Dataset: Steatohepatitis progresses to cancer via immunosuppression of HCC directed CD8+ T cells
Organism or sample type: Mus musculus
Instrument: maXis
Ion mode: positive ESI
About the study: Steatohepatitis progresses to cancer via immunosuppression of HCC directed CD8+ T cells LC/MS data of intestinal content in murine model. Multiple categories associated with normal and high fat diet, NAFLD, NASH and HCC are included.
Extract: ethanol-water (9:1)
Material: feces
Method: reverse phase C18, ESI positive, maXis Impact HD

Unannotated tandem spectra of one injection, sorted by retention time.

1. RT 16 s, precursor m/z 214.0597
- (90.055,20.10)
- (96.921,9.92)
- (110.073,4.56)
- (126.023,5.09)
- (126.050,7.24)
- (135.973,10.99)
- (138.067,6.43)
- (173.042,6.17)
- (196.043,10.99)
- (197.100,7.78)
- (214.059,100.00)

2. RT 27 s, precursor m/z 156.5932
- (85.076,18.31)
- (86.098,13.38)
- (110.073,100.00)
- (111.075,31.69)
- (124.088,25.34)
- (129.103,16.20)
- (130.081,21.83)
- (131.089,16.91)
- (136.070,22.53)
- (139.076,22.53)
- (146.023,19.02)
- (148.079,28.17)
- (150.966,23.94)

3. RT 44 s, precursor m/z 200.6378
- (76.046,29.13)
- (84.079,69.92)
- (85.047,33.01)
- (113.110,28.15)
- (116.074,22.33)
- (123.080,38.84)
- (133.100,26.22)
- (134.999,26.22)
- (138.080,29.13)
- (151.095,31.08)
- (155.978,26.22)
- (157.107,53.42)
- (158.089,100.00)
- (160.973,33.01)
- (169.132,31.08)
- (173.095,32.03)
- (175.115,92.24)
- (176.986,37.87)
- (177.956,25.24)
- (181.133,68.95)
- (182.067,31.08)
- (182.136,25.24)
- (184.107,26.22)
- (191.103,24.27)
- (192.120,53.42)
- (195.018,58.25)
- (195.965,85.45)
- (199.120,51.46)

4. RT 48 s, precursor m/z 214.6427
- (84.044,30.76)
- (84.070,24.04)
- (86.089,24.04)
- (98.094,27.89)
- (98.970,27.89)
- (112.087,25.00)
- (120.956,29.82)
- (125.984,25.00)
- (129.104,78.84)
- (130.084,32.69)
- (135.000,37.49)
- (150.969,45.20)
- (158.093,28.85)
- (163.011,33.65)
- (164.074,25.00)
- (168.120,25.96)
- (175.126,29.82)
- (175.987,23.07)
- (184.107,35.56)
- (185.119,100.00)
- (186.098,49.05)
- (190.971,30.76)
- (195.142,26.93)
- (196.068,31.73)
- (209.097,23.07)
- (209.982,45.20)
- (211.021,28.85)
- (213.129,25.96)

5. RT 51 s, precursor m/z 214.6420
- (84.087,29.22)
- (113.022,26.98)
- (124.078,28.10)
- (127.086,33.72)
- (129.103,62.94)
- (130.090,52.83)
- (132.950,28.10)
- (141.959,30.35)
- (143.978,30.35)
- (150.968,43.82)
- (152.132,25.85)
- (162.112,33.72)
- (167.011,32.59)
- (169.049,33.72)
- (173.099,28.10)
- (175.109,56.20)
- (175.129,33.72)
- (179.143,32.59)
- (182.197,53.96)
- (192.991,38.21)
- (197.128,26.98)
- (198.076,35.96)
- (198.113,100.00)
- (199.134,35.96)
- (209.982,26.98)
- (211.011,26.98)
- (213.087,49.44)
- (213.122,61.82)

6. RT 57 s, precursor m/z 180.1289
- (84.044,12.11)
- (84.081,11.21)
- (86.095,58.30)
- (87.100,14.36)
- (93.044,13.90)
- (95.053,13.00)
- (98.975,23.32)
- (111.968,14.79)
- (114.101,8.97)
- (116.069,12.56)
- (130.056,7.18)
- (130.084,10.76)
- (130.100,13.45)
- (131.090,10.31)
- (134.999,9.42)
- (147.114,39.45)
- (154.018,11.21)
- (156.115,28.71)
- (157.131,12.56)
- (158.092,15.25)
- (169.101,9.42)
- (171.014,8.52)
- (171.120,13.00)
- (175.122,100.00)
- (175.962,15.25)
- (180.127,42.60)

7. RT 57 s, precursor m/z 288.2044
- (84.084,4.90)
- (104.052,4.03)
- (116.070,5.43)
- (129.104,11.56)
- (138.068,5.08)
- (146.055,6.13)
- (157.112,6.83)
- (173.135,4.20)
- (175.121,31.88)
- (182.984,6.65)
- (183.148,5.78)
- (198.040,4.38)
- (198.094,6.30)
- (213.161,4.03)
- (222.075,4.38)
- (225.170,10.51)
- (229.077,5.78)
- (236.989,4.03)
- (245.109,5.08)
- (246.180,4.90)
- (249.091,4.03)
- (253.068,4.55)
- (254.172,5.78)
- (271.167,4.55)
- (272.171,6.13)
- (280.172,4.55)
- (283.075,4.20)
- (288.201,100.00)

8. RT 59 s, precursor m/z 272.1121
- (84.080,3.93)
- (86.063,4.07)
- (86.097,4.77)
- (127.084,4.07)
- (129.098,3.23)
- (130.087,3.93)
- (131.972,3.37)
- (137.045,3.65)
- (138.047,3.37)
- (138.070,3.51)
- (140.045,3.37)
- (141.065,3.23)
- (147.116,6.17)
- (159.113,3.79)
- (175.123,5.47)
- (181.095,4.77)
- (184.072,3.79)
- (185.098,4.07)
- (215.075,5.47)
- (224.027,3.37)
- (226.154,4.21)
- (243.137,3.51)
- (246.096,3.37)
- (253.935,3.51)
- (255.095,3.65)
- (255.125,4.49)
- (263.174,3.51)
- (272.113,100.00)

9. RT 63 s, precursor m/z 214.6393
- (84.056,59.67)
- (84.079,100.00)
- (84.963,47.36)
- (87.089,40.36)
- (112.090,56.15)
- (112.110,47.36)
- (125.030,63.13)
- (129.102,91.21)
- (132.908,42.11)
- (141.103,52.64)
- (155.082,54.39)
- (158.094,49.12)
- (163.033,42.11)
- (166.986,49.12)
- (171.106,47.36)
- (172.070,47.36)
- (178.133,45.61)
- (185.128,71.92)
- (187.042,40.36)
- (187.073,40.36)
- (187.145,42.11)
- (190.966,50.88)
- (192.997,59.67)
- (196.105,64.89)
- (198.111,56.15)
- (199.128,71.92)
- (209.983,56.15)
- (213.125,45.61)

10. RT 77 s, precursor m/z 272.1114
- (86.096,78.01)
- (102.078,58.53)
- (110.072,60.96)
- (122.076,68.27)
- (127.086,65.85)
- (129.107,97.57)
- (138.057,73.16)
- (146.075,70.74)
- (152.035,73.16)
- (155.079,58.53)
- (157.054,58.53)
- (158.094,60.96)
- (166.063,56.10)
- (166.086,70.74)
- (173.094,58.53)
- (175.118,58.53)
- (192.042,70.74)
- (192.055,78.01)
- (197.106,75.59)
- (206.084,65.85)
- (206.132,78.01)
- (214.118,75.59)
- (222.155,97.57)
- (226.154,100.00)
- (241.121,60.96)
- (244.163,97.57)
- (250.091,65.85)
- (255.242,70.74)

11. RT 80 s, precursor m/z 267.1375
- (86.062,10.93)
- (103.044,9.33)
- (112.085,9.64)
- (120.081,100.00)
- (121.084,19.29)
- (131.085,9.64)
- (147.121,15.76)
- (152.058,46.31)
- (152.143,8.36)
- (153.043,18.32)
- (159.034,10.93)
- (165.823,11.25)
- (166.096,9.00)
- (169.085,9.00)
- (177.089,10.29)
- (182.922,9.64)
- (185.109,7.40)
- (189.114,7.71)
- (216.148,8.68)
- (220.116,9.33)
- (221.131,7.71)
- (226.140,15.11)
- (229.131,8.04)
- (247.076,9.33)
- (249.127,15.43)
- (257.140,9.97)
- (258.143,30.22)
- (259.125,7.71)

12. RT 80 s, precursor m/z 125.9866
- (81.033,8.30)
- (84.959,100.00)
- (96.995,11.21)
- (100.986,12.04)
- (102.970,29.47)
